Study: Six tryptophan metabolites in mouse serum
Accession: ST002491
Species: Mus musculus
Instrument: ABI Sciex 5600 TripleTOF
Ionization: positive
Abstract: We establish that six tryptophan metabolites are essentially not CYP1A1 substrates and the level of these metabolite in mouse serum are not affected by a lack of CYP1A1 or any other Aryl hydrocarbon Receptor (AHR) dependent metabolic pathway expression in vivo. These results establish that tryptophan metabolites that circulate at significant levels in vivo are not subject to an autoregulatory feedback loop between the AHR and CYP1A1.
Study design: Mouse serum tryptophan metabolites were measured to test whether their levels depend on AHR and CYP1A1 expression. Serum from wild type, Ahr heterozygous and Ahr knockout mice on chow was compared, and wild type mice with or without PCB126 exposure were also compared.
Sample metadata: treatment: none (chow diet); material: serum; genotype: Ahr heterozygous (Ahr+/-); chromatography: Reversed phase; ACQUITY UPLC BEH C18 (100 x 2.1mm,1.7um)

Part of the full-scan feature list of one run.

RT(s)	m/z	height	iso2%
249	445.1360	4.4e2	-
249	243.0858	3.3e2	-
249	305.1533	3.0e2	-
249	318.1668	3.0e2	-
249	166.0858	2.1e2	-
249	309.2025	1.7e2	-
249	336.1265	8.7e1	-
249	59.0493	5.5e1	-
249	120.0802	5.2e1	-
251	394.1631	4.0e2	-
251	178.0858	2.8e2	-
251	68.9931	1.9e2	-
254	207.0628	3.2e2	-
254	195.1017	2.0e2	-
254	270.8897	6.2e1	-
254	310.8478	4.9e1	-
257	239.0887	8.4e2	-
257	271.1156	6.1e2	-
257	181.0857	1.5e2	-
259	199.0954	7.0e2	-
259	313.8692	5.1e1	-
262	157.0850	3.3e2	-
262	89.9392	1.5e2	-
262	376.1717	8.9e1	-
262	284.8693	8.3e1	-
262	128.9699	6.0e1	-
264	308.0851	3.0e2	-
264	193.9205	2.3e2	-
264	164.9200	2.1e2	-
264	208.9435	2.0e2	-
264	210.9234	1.9e2	-
264	310.1101	1.2e2	-
264	156.9647	9.2e1	-
264	113.0586	8.3e1	-
264	121.0653	6.8e1	-
267	225.0735	4.7e2	-
267	190.9318	2.3e2	-
267	361.2358	1.9e2	-
267	416.2143	1.8e2	-
267	114.9707	1.2e2	-
267	128.9498	9.8e1	-
267	131.9683	6.9e1	-
267	126.9660	6.4e1	-
269	194.0749	5.2e2	-
269	160.0744	3.0e2	-
269	235.1672	1.0e2	-
269	134.0805	7.9e1	-
269	98.9603	6.0e1	-
272	190.0494	3.1e2	-
272	122.0955	1.2e2	-
272	102.0905	7.1e1	-
272	363.0720	6.3e1	-
275	141.0906	1.5e3	-
275	95.0857	9.0e2	-
275	259.0253	8.7e2	-
275	347.0374	6.9e2	-
275	446.1159	5.7e2	-
275	140.0676	4.7e2	-
275	114.0904	4.0e2	-
275	321.1496	3.5e2	-
275	413.2633	2.3e2	-
275	308.1196	1.6e2	-
277	249.0701	5.7e2	-
277	81.0698	3.2e2	-
277	236.9399	2.3e2	-
277	372.1018	1.6e2	-
280	201.1095	1.2e3	-
280	182.0784	7.1e2	-
280	424.0706	2.1e2	-
280	185.0795	2.1e2	-
280	185.1151	1.7e2	-
280	613.1628	1.0e2	-
282	225.0729	5.2e2	-
282	291.1402	4.1e2	-
282	167.0714	3.3e2	-
282	197.0791	1.4e2	-
282	371.3162	1.3e2	-
282	309.2079	1.0e2	-
285	218.9695	3.8e2	-
285	213.1102	3.8e2	-
285	392.2857	1.7e2	-
285	234.9488	1.3e2	-
285	120.0799	8.1e1	-
285	157.9667	7.8e1	-
288	269.9530	1.4e2	-
288	114.9707	1.1e2	-
288	301.1388	1.0e2	-
288	193.0829	6.3e1	-
288	136.0617	6.2e1	-
288	139.9620	5.0e1	-
288	241.2505	4.6e1	-
288	165.0902	4.4e1	-
290	211.0937	6.6e2	-
290	153.0909	3.9e2	-
290	251.0909	3.1e2	-
290	365.0854	2.8e2	-
290	171.1012	1.3e2	-
293	173.0804	1.0e3	-
293	55.0081	1.7e2	-
293	210.9238	9.6e1	-
295	231.1212	4.1e2	-
295	164.9202	1.1e2	-
295	177.9489	1.1e2	-
295	193.9210	1.0e2	-
295	310.1141	7.9e1	-
298	225.0734	1.5e3	-
298	139.0754	4.5e2	-
298	129.0521	6.2e1	-
298	436.3435	6.0e1	-
301	182.0799	2.6e2	-
301	197.1279	1.4e2	-
301	140.9872	5.7e1	-
303	130.1584	2.8e2	-
303	137.0961	2.2e2	-
303	377.1437	1.1e2	-
306	125.0589	7.7e2	-
306	249.1844	1.6e2	-
306	235.1677	9.5e1	-
306	406.1638	7.0e1	-
308	134.0599	7.9e2	-
308	320.1239	2.0e2	-
308	155.1061	1.9e2	-
308	285.1310	1.1e2	-
311	257.9810	1.5e3	-
311	213.1108	8.9e2	-
311	132.0441	5.4e2	-
311	492.9737	5.0e2	-
311	177.0905	4.8e2	-
311	195.1018	4.8e2	-
311	287.0785	2.6e2	-
311	133.0505	2.3e2	-
311	214.0163	1.8e2	-
313	308.9629	7.0e2	-
313	232.9773	6.8e2	-
313	116.1059	4.3e2	-
313	243.1209	4.1e2	-
313	292.9898	4.0e2	-
313	411.1602	3.1e2	-
313	265.0985	2.5e2	-
313	195.0997	2.2e2	-
313	527.2834	1.5e2	-
313	328.0169	1.3e2	-
313	362.9197	1.0e2	-
313	259.9773	1.0e2	-
316	377.9305	4.1e2	-
316	507.1170	1.7e2	-
316	427.0975	1.6e2	-
316	284.9392	1.4e2	-
316	325.9692	1.3e2	-
316	84.9594	6.1e1	-
319	257.0999	1.4e3	-
319	217.1071	1.2e3	-
319	481.7010	6.8e2	-
319	480.2014	3.7e2	-
319	335.1677	3.4e2	-
319	481.1390	2.3e2	-
319	386.1515	1.3e2	-
319	182.9614	1.3e2	-
319	156.0422	1.1e2	-
319	309.2045	1.1e2	-
319	156.9656	8.9e1	-
319	116.0706	8.8e1	-
319	59.0490	6.5e1	-
321	239.0888	7.5e2	-
321	199.0953	1.7e2	-
326	358.2040	6.6e2	-
326	279.0924	2.0e2	-
326	185.0806	1.4e2	-
326	71.9288	9.7e1	-
326	142.9381	9.1e1	-
326	102.0908	5.7e1	-
329	317.1577	1.2e3	-
329	207.0627	7.0e2	-
329	169.0851	5.1e2	-
329	259.1152	4.6e2	-
329	123.0801	3.8e2	-
329	232.1547	3.4e2	-
329	151.0752	3.3e2	-
329	223.1543	3.0e2	-
329	281.1015	1.5e2	-
329	361.2324	1.2e2	-
332	241.1048	1.0e3	-
332	171.0993	3.7e2	-
332	165.0911	2.0e2	-
332	155.1058	1.2e2	-
332	148.0387	1.1e2	-
334	485.2727	8.1e2	-
334	336.1321	1.5e2	-
334	128.9503	1.2e2	-
334	612.3355	9.7e1	-
337	311.1214	1.3e3	-
337	114.0912	1.2e3	-
337	249.0709	6.7e2	-
337	127.0752	2.7e2	-
337	167.0693	1.9e2	-
337	347.0384	1.8e2	-
337	223.0961	1.8e2	-
337	161.0958	1.5e2	-
337	656.3634	1.2e2	-
337	193.0839	8.0e1	-
337	188.0718	7.0e1	-
337	84.9592	5.7e1	-
339	366.1543	4.8e2	-
339	457.2659	4.7e2	-
339	190.9329	1.7e2	-
339	436.3402	1.4e2	-
339	243.1175	1.4e2	-
339	234.9452	1.1e2	-
339	177.9485	8.9e1	-
339	157.9663	8.7e1	-
339	126.9619	8.5e1	-
339	115.9627	6.3e1	-
342	119.0856	1.8e2	-
342	159.9630	8.9e1	-
342	363.0756	7.8e1	-
345	241.1043	1.5e3	-
345	355.1347	7.1e2	-
345	183.1010	5.9e2	-
345	388.2209	5.6e2	-
345	229.1030	2.6e2	-
345	137.0959	2.3e2	-
345	515.2830	2.0e2	-
345	201.1116	1.9e2	-
345	737.4189	1.9e2	-
345	181.0853	1.5e2	-
345	194.1182	1.3e2	-
345	116.0693	8.5e1	-
345	98.9613	7.7e1	-
345	133.9274	6.9e1	-
350	287.1456	6.8e2	-
350	347.1317	2.7e2	-
350	332.0935	1.1e2	-
352	407.1876	1.7e3	-
352	151.0754	1.7e3	-
352	258.0177	1.5e3	-
352	95.0854	1.2e3	-
352	215.1256	8.2e2	-
352	243.1222	5.7e2	-
355	114.0908	5.5e2	-
355	723.4034	1.9e2	-
355	414.2670	1.1e2	-
355	519.1391	9.4e1	-
355	156.9651	8.4e1	-
358	596.3398	7.5e2	-
358	626.3502	2.5e2	-
358	413.2658	2.3e2	-
358	149.0227	2.1e2	-
358	393.2955	1.3e2	-
358	245.0777	1.2e2	-
358	143.9582	9.4e1	-
360	68.0114	1.0e3	-
360	312.2374	9.2e2	-
360	267.1808	6.7e2	-
363	316.0601	1.3e3	-
363	303.1412	1.2e3	-
363	223.0918	9.4e1	-
368	267.1193	3.3e2	-
368	428.2534	2.7e2	-
368	368.1749	2.3e2	-
368	341.0939	2.1e2	-
368	265.1048	1.8e2	-
370	499.2898	1.1e3	-
370	372.2212	5.5e2	-
370	349.1783	4.6e2	-
370	96.9605	3.2e2	-
370	163.0764	2.7e2	-
370	195.9127	2.1e2	-
370	124.0857	9.7e1	-
370	53.8441	8.3e1	-
373	225.1091	1.5e3	-
376	253.1047	1.2e3	-
376	213.1108	5.5e2	-
376	195.0990	4.6e2	-
376	199.0942	2.3e2	-
376	171.0994	8.3e1	-
378	132.1012	4.3e2	-
378	128.1066	3.2e2	-
378	79.0209	6.9e1	-
381	243.1218	4.9e2	-
381	55.0086	1.7e2	-
383	139.0750	1.1e3	-
383	707.4057	7.2e2	-
383	140.0679	5.9e2	-
383	259.1514	5.0e2	-
383	239.0884	4.3e2	-
383	860.4873	2.1e2	-
383	273.1283	2.1e2	-
383	513.2677	1.7e2	-
383	305.0966	1.2e2	-
383	249.1847	1.2e2	-
383	209.0806	1.1e2	-
386	255.1195	1.7e3	-
386	311.2062	1.3e3	-
386	356.2637	1.0e3	-
386	328.2327	5.4e2	-
386	373.1473	5.3e2	-
386	275.1608	4.3e2	-
386	363.1991	4.0e2	-
386	554.2313	3.2e2	-
386	289.1611	3.0e2	-
386	849.4896	1.5e2	-
386	505.2692	1.5e2	-
386	161.0958	1.4e2	-
386	309.2053	1.4e2	-
386	237.1078	9.5e1	-
386	164.9190	8.1e1	-
389	412.2082	1.4e3	-
389	483.2827	4.9e2	-
389	971.5529	2.7e2	-
389	370.2433	2.4e2	-
389	208.9434	1.9e2	-
389	186.9562	1.8e2	-
389	343.2165	1.8e2	-
389	358.2007	1.5e2	-
389	295.1152	1.4e2	-
389	182.9627	1.3e2	-
391	347.1670	1.5e3	-
391	285.1306	1.0e3	-
391	211.1435	7.8e2	-
391	393.2089	2.3e2	-
391	194.1171	1.6e2	-
394	818.4756	6.1e2	-
394	444.2777	3.0e2	-
394	185.1150	2.3e2	-
394	538.8220	2.2e2	-
394	566.3255	1.8e2	-
396	610.3528	1.0e3	-
396	130.0649	9.3e2	-
396	423.2075	3.0e2	-
396	173.0778	1.1e2	-
399	144.0799	5.8e2	-
399	722.4262	5.7e2	-
399	929.5407	4.4e2	-
399	232.9854	4.1e2	-
399	539.3222	2.5e2	-
399	363.0736	2.3e2	-
399	140.9907	1.2e2	-
402	594.3551	2.9e2	-
402	225.1108	2.9e2	-
402	143.9586	1.3e2	-
404	375.1992	7.5e2	-
404	608.3399	2.4e2	-
404	624.3323	2.1e2	-
404	115.9624	1.0e2	-
407	355.2327	1.6e3	-
407	301.1627	3.9e2	-
407	930.5455	3.8e2	-
407	236.1649	3.0e2	-
407	179.1073	2.7e2	-
407	671.8800	2.6e2	-
407	89.9393	2.1e2	-
407	60.0443	1.2e2	-
409	372.2588	1.1e3	-
409	835.3651	1.0e3	-
409	400.2902	9.8e2	-
409	314.1552	7.6e2	-
409	721.4228	7.1e2	-
409	460.2776	6.5e2	-
409	333.1869	3.7e2	-
409	227.1265	3.6e2	-
409	651.3681	2.8e2	-
409	929.5487	2.8e2	-
409	239.1262	2.3e2	-
409	313.1423	1.7e2	-
409	124.0861	1.7e2	-
409	97.9683	1.2e2	-
412	488.3048	4.7e2	-
412	413.1752	2.8e2	-
412	414.2693	2.4e2	-
412	369.2113	2.4e2	-
412	663.8747	2.4e2	-
412	683.3639	2.2e2	-
412	509.8175	2.1e2	-
414	391.1934	1.6e3	-
414	420.1781	1.3e3	-
414	241.1430	5.2e2	-
414	317.1565	3.8e2	-
414	531.8013	3.6e2	-
417	348.0862	9.6e2	-
417	239.1371	8.1e2	-
417	265.1044	1.7e2	-
417	182.9609	9.9e1	-
420	569.3135	1.6e3	-
420	832.4953	6.7e2	-
420	405.7589	2.7e2	-
420	728.4114	2.3e2	-
420	838.9741	2.0e2	-
420	211.0935	1.6e2	-
422	719.4113	4.5e2	-
422	587.3351	4.4e2	-
422	944.5646	4.3e2	-
422	677.3883	4.0e2	-
422	768.9437	3.7e2	-
422	279.1220	3.4e2	-
422	565.3518	3.2e2	-
422	507.6393	3.0e2	-
422	251.1263	2.7e2	-
422	959.5516	2.7e2	-
422	602.3418	2.2e2	-
422	149.0230	2.1e2	-
